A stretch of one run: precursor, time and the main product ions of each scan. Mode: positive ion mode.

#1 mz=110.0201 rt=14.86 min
78.000 11
86.008 6
87.005 100
90.948 2
95.012 4
96.010 64
97.010 6
98.016 10
99.014 46
99.948 5
100.014 2
105.016 7
106.014 3
108.018 4
110.020 4

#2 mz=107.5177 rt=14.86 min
75.012 8
77.004 10
84.016 7
85.017 8
86.007 100
89.952 5
93.020 22
95.012 53
96.011 12
98.013 6
98.950 4
104.006 6

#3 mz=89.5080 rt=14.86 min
78.001 9
86.008 11
87.006 100

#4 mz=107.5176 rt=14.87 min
75.015 14
77.003 10
84.017 40
86.008 89
87.003 24
89.945 11
93.022 100
93.057 5
94.023 7
95.012 65
96.011 14
97.953 8
97.998 8
98.877 4
102.026 10
104.020 6
105.029 8
106.016 10

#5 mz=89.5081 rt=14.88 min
78.000 10
86.007 10
87.006 100
88.006 2

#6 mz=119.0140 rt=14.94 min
94.945 35
96.010 12
100.027 20
103.953 17
108.017 40
109.006 26
111.972 49
113.964 21
114.970 18
115.047 21
115.959 13
116.972 11
117.013 22
119.014 100

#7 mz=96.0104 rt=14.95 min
78.001 13
86.007 6
87.006 100
88.955 2
90.949 9
96.011 35

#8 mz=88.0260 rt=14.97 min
75.013 15
77.002 11
78.001 100
82.997 10
84.016 10
84.997 12
86.007 40
88.026 15

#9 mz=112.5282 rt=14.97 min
78.999 7
82.071 5
84.003 6
87.005 49
88.006 29
88.030 5
89.004 22
90.949 64
96.010 25
97.012 100
98.009 25
98.961 5
99.013 40
99.949 6
100.945 23
102.959 8
105.139 5
106.016 47
107.013 15
108.016 5
108.960 12
109.019 15

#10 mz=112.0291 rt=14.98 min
78.001 9
79.002 2
87.006 100
88.006 9
89.004 3
90.949 15
96.010 41
97.011 19
98.009 5
99.014 17
99.949 9
100.945 4
105.013 2
106.015 7
112.029 2

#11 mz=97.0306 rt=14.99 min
77.002 3
78.000 7
81.994 3
84.004 2
84.019 2
86.006 6
86.936 2
87.005 100
93.022 4
95.014 10

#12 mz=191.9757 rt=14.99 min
85.946 5
88.970 7
90.909 5
90.951 5
100.963 8
109.069 16
115.958 7
116.963 14
121.965 8
125.961 14
128.965 6
135.975 6
141.963 6
146.972 7
148.991 34
149.046 8
150.937 7
150.967 8
155.967 6
162.990 16
164.957 6
164.983 100
165.981 6
166.953 6
166.986 5
168.921 7
168.949 6
170.923 7
170.973 7
171.979 6
172.974 7
174.977 11
177.006 5
181.925 8
186.950 6
187.080 7

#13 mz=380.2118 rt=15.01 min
135.973 9
138.987 9
145.087 10
146.991 12
153.991 11
192.910 15
203.927 10
243.068 9
252.076 9
260.886 12
264.084 9
268.958 10
269.922 12
279.891 25
280.985 16
282.139 15
300.675 9
319.056 9
325.110 9
325.954 10
326.374 11
330.882 9
332.349 15
333.839 9
334.163 25
336.158 12
337.182 39
338.184 14
339.186 17
342.001 10
354.188 9
354.856 11
355.192 100
356.192 36
357.171 15
360.248 10

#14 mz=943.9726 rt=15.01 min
205.024 44
234.087 47
248.055 58
309.084 39
360.927 38
410.919 47
479.796 58
484.991 45
513.918 41
534.176 100
534.936 44
534.977 41
540.458 58
582.229 41
606.449 42
631.009 44
642.875 45
687.050 39
699.339 42
700.408 44
707.604 39
726.591 41
738.069 39
780.255 58
780.512 39
798.372 41
803.493 47
815.629 58
832.565 44
833.823 41
852.861 42
865.452 45
878.916 41
887.172 41
894.125 44
918.191 56

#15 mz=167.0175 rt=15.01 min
74.932 8
83.943 10
84.961 100
84.996 10
97.950 4
100.947 8
102.949 8
102.972 6
108.960 6
111.049 9
118.940 7
120.079 4
124.085 7
126.068 12
127.976 12
130.966 10
131.971 8
135.121 18
140.947 8
140.967 8
142.966 8
143.997 8
144.983 7
146.959 5
148.087 8
148.957 8
159.965 6
160.985 11
162.008 7
163.933 8
164.987 7

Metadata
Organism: Mus musculus
MS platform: maXis
Preparation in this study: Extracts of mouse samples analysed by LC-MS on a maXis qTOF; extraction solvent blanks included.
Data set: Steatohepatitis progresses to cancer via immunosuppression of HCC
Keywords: HCC, NAFLD, NASH
